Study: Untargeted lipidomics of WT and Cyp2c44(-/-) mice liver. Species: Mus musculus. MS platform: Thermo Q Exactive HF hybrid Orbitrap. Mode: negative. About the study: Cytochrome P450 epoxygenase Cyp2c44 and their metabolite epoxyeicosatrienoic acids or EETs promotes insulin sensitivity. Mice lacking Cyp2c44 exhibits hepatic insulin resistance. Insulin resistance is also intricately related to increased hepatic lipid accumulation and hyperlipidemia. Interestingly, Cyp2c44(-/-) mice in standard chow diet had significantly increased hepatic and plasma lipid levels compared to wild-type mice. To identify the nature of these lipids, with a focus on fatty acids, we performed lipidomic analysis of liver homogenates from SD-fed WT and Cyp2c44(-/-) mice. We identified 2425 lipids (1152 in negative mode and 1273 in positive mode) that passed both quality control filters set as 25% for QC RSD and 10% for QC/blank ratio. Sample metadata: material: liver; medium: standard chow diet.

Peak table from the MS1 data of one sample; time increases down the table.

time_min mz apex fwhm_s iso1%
1.31 316.948 3.0e7 9 6
1.31 248.961 2.7e7 9 5
1.31 384.936 2.1e7 8 7
1.31 452.923 1.7e7 7 8
1.31 520.910 1.2e7 7 9
1.31 588.898 9.4e6 7 12
1.31 374.907 7.1e6 7 6
1.31 442.894 6.9e6 7 7
1.31 510.882 5.7e6 7 8
1.31 656.885 5.6e6 7 11
1.31 724.873 4.2e6 7 13
1.31 646.856 3.8e6 7 17
1.31 468.897 3.3e6 8 8
1.31 714.844 3.2e6 7 16
1.31 536.885 3.2e6 7 7
1.31 400.910 3.1e6 9 7
1.31 332.923 3.1e6 8 6
1.31 792.861 2.6e6 7 12
1.31 782.832 2.2e6 7 17
1.31 672.859 1.8e6 7 16
1.31 860.849 1.7e6 6 15
1.31 850.819 1.5e6 7 21
1.31 740.847 1.5e6 7 11
1.31 662.830 1.3e6 7 11
1.31 636.828 1.3e6 7 15
1.33 306.920 8.4e6 8 5
1.33 238.932 5.1e6 8 3
1.33 578.869 4.9e6 7 10
1.33 604.872 2.5e6 7 9
1.33 432.866 1.5e6 7 -
1.33 594.843 1.5e6 7 -
1.33 568.840 1.5e6 7 11
1.33 500.853 1.5e6 7 -
1.33 296.891 1.5e6 8 -
1.33 364.878 1.5e6 7 -
1.33 458.868 1.5e6 7 -
1.33 526.856 1.5e6 7 -
1.33 730.818 1.2e6 7 13
1.35 264.935 1.4e6 9 -
1.37 271.006 1.5e6 7 -
1.46 257.103 5.2e6 9 12
1.46 303.109 3.2e6 10 14
1.46 273.098 1.6e6 10 -
1.48 317.125 6.1e6 9 15
1.48 239.093 4.0e6 9 12
1.48 361.151 3.8e6 13 20
1.48 359.172 3.4e6 11 17
1.48 375.167 3.3e6 11 20
1.48 419.193 3.2e6 15 20
1.48 317.161 3.0e6 11 17
1.48 331.141 3.0e6 13 19
1.48 347.136 2.8e6 8 16
1.48 345.156 2.8e6 14 17
1.48 373.151 2.7e6 10 19
1.48 271.119 2.7e6 11 15
1.48 431.193 2.6e6 14 25
1.48 403.162 2.5e6 10 19
1.48 319.140 2.4e6 10 17
1.48 343.141 2.4e6 10 14
1.48 315.146 2.3e6 11 16
1.48 299.114 2.2e6 14 -
1.48 387.167 2.1e6 13 20
1.48 287.114 2.1e6 10 -
1.48 273.135 2.1e6 16 -
1.48 329.161 2.1e6 13 20
1.48 401.183 2.1e6 14 20
1.48 289.130 2.0e6 11 18
1.48 313.130 1.9e6 11 16
1.48 301.130 1.9e6 11 16
1.48 357.156 1.8e6 13 21
1.48 387.203 1.8e6 13 17
1.48 333.156 1.8e6 10 -
1.48 405.178 1.8e6 11 18
1.48 359.136 1.7e6 10 15
1.48 227.093 1.7e6 11 -
1.48 315.110 1.6e6 10 -
1.48 447.188 1.6e6 13 22
1.48 377.183 1.5e6 11 20
1.48 329.125 1.5e6 11 18
1.48 391.163 1.5e6 13 -
1.48 245.103 1.5e6 10 -
1.48 201.077 1.5e6 11 -
1.48 375.131 1.5e6 8 19
1.48 389.147 1.5e6 11 24
1.48 429.177 1.4e6 14 -
1.48 415.162 1.4e6 11 22
1.48 377.147 1.4e6 10 -
1.48 363.167 1.3e6 11 -
1.48 435.224 1.3e6 13 -
1.48 433.173 1.3e6 10 -
1.48 449.204 1.3e6 23 -
1.48 385.151 1.3e6 11 -
1.48 259.119 1.2e6 13 -
1.48 303.146 1.2e6 11 -
1.50 417.178 2.9e6 11 24
1.50 389.183 2.6e6 14 19
1.50 391.198 2.1e6 10 20
1.50 375.203 2.1e6 11 24
1.50 433.209 2.0e6 17 25
1.50 417.214 2.0e6 12 23
1.50 373.187 1.9e6 16 24
1.50 475.219 1.9e6 17 24
1.50 347.172 1.8e6 14 14
1.50 241.108 1.8e6 14 -
1.50 435.188 1.8e6 15 21
1.50 445.209 1.7e6 21 26
1.50 229.108 1.7e6 13 -
1.50 461.204 1.7e6 11 26
1.50 489.235 1.6e6 16 28
1.50 361.188 1.4e6 12 17
1.50 285.135 1.4e6 13 -
1.50 327.146 1.3e6 13 -
1.50 473.203 1.3e6 12 -
1.50 371.172 1.3e6 15 24
1.50 399.167 1.3e6 11 -
1.50 335.136 1.2e6 9 -
1.50 443.193 1.2e6 15 26
1.52 403.198 2.8e6 11 23
1.52 283.119 2.7e6 11 15
1.52 215.093 1.6e6 11 -
1.52 415.198 1.6e6 16 24
1.52 461.240 1.6e6 24 24
1.52 463.220 1.3e6 17 22
1.52 281.102 1.2e6 8 -
1.54 213.114 3.1e7 7 12
1.54 459.224 1.9e6 17 22
1.54 471.224 1.4e6 10 28
1.54 429.214 1.3e6 26 26
1.54 487.219 1.3e6 13 24
1.54 433.245 1.2e6 11 23
1.56 529.265 1.2e6 9 26
1.56 501.235 1.2e6 16 23
1.63 477.235 1.7e6 17 30
1.65 275.114 2.4e6 6 -
1.65 447.224 1.8e6 18 23
1.65 201.114 1.7e6 7 -
1.67 431.229 1.5e6 19 24
1.69 533.314 1.7e6 6 -
1.75 391.163 2.6e6 6 -
1.75 259.119 2.6e6 6 -
1.75 391.214 1.4e6 5 -
1.81 533.314 3.3e6 5 32
1.82 453.287 8.7e6 5 28
1.82 221.082 2.1e6 5 -
1.87 499.308 2.5e6 6 32
1.92 451.271 2.9e6 5 28
1.97 501.323 9.5e6 5 32
1.97 369.156 1.3e6 5 -
2.00 253.145 1.3e6 5 -
2.02 499.308 5.5e6 5 34
2.02 498.931 2.4e6 4 -
2.02 485.329 1.5e6 5 -
2.02 309.172 1.5e6 6 19
2.02 327.219 1.4e6 5 -
2.04 293.177 4.7e6 5 18
2.40 239.130 2.6e6 13 15
2.77 361.240 1.4e6 13 26
3.24 483.313 3.9e6 7 33
3.30 568.269 1.7e6 8 32
3.40 498.264 1.4e6 8 30
3.46 619.289 2.5e6 9 33
3.51 317.213 2.4e6 9 22
3.67 343.229 6.3e6 9 24
3.69 383.281 1.6e6 12 24
3.69 619.289 1.3e6 9 33
3.79 434.237 1.5e6 6 27
3.81 295.229 6.4e6 14 20
3.83 432.222 9.4e6 7 26
3.85 485.328 5.0e6 7 33
3.91 319.228 4.3e6 7 22
3.95 612.330 7.4e7 7 35
3.95 1179.664 1.7e6 6 67
4.00 343.228 5.6e6 17 24
4.00 410.238 2.2e6 7 23
4.02 297.244 1.6e6 8 20
4.04 386.238 3.5e6 7 23
4.08 524.279 1.2e8 6 30
4.08 1049.565 4.2e6 6 58
4.12 538.315 3.2e6 7 28
4.16 588.331 3.6e7 6 32
4.18 612.330 2.8e7 6 34
4.18 355.286 1.8e6 8 23
4.24 319.228 9.1e6 7 22
4.24 450.263 1.8e6 6 27
4.26 564.330 7.0e7 7 31
4.26 1083.664 1.3e6 6 60
4.28 1043.611 1.8e6 5 62
4.30 524.279 7.4e7 7 31
4.30 500.279 3.9e7 7 29
4.37 614.346 2.7e6 6 34
4.39 476.279 1.7e7 6 26
4.39 588.331 1.3e7 6 33
4.49 526.294 4.0e6 6 30
4.51 500.279 2.1e7 7 27
4.53 564.331 3.6e7 6 31
4.55 367.286 2.2e6 6 26
4.57 526.315 2.8e6 6 29
4.65 476.279 1.3e7 6 26
4.65 319.229 1.5e6 6 22
4.65 434.238 1.2e6 6 26
